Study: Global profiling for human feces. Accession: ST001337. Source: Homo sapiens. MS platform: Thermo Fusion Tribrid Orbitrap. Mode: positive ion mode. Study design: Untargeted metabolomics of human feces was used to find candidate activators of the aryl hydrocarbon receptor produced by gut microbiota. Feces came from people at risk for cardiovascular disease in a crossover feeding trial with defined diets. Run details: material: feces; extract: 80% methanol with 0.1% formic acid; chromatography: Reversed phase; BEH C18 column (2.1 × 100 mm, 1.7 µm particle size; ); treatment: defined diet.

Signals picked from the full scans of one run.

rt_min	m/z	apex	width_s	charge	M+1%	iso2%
3.96	263.1028	2.4e5	7	-	-	-
3.96	301.1759	1.9e5	8	-	-	-
3.96	249.1598	1.4e5	12	-	-	-
3.96	169.0497	1.3e5	74	-	-	-
3.96	258.0973	1.2e5	6	-	-	-
3.96	143.0817	1.0e5	122	-	-	-
3.98	107.0494	6.0e5	16	-	-	-
3.98	231.1705	5.2e5	6	-	-	-
3.98	325.1396	2.2e5	7	-	-	-
3.98	110.0967	1.6e5	16	-	-	-
3.98	155.1181	1.4e5	28	-	-	-
3.98	127.0469	1.4e5	11	-	-	-
3.98	340.1393	1.3e5	13	-	-	-
3.98	174.0916	1.2e5	8	-	-	-
3.98	254.1502	1.1e5	5	-	-	-
3.98	138.5549	1.0e5	6	-	-	-
3.98	312.1443	9.6e4	27	-	-	-
4.00	232.0970	1.6e6	5	-	-	-
4.00	152.0708	1.6e6	8	1	8	-
4.00	170.0814	1.2e6	8	-	-	-
4.00	251.1756	6.5e5	7	-	-	-
4.00	232.1181	6.1e5	6	-	-	-
4.00	288.1808	5.1e5	5	-	-	-
4.00	190.1076	4.7e5	6	-	-	-
4.00	279.1705	4.4e5	8	-	-	-
4.00	297.1547	4.3e5	4	-	-	-
4.00	258.1338	2.9e5	6	-	-	-
4.00	201.0759	2.8e5	11	-	-	-
4.00	314.1811	2.7e5	4	-	-	-
4.00	301.0855	2.7e5	6	-	-	-
4.00	269.1498	2.4e5	10	-	-	-
4.00	326.2327	2.0e5	6	-	-	-
4.00	365.1709	1.5e5	17	-	-	-
4.00	292.2021	1.5e5	10	-	-	-
4.00	233.0446	1.4e5	8	-	-	-
4.00	373.2812	1.3e5	10	-	-	-
4.00	220.0969	1.3e5	53	-	-	-
4.00	260.1283	1.2e5	11	-	-	-
4.00	280.1295	1.2e5	18	-	-	-
4.00	103.0545	9.4e4	10	-	-	-
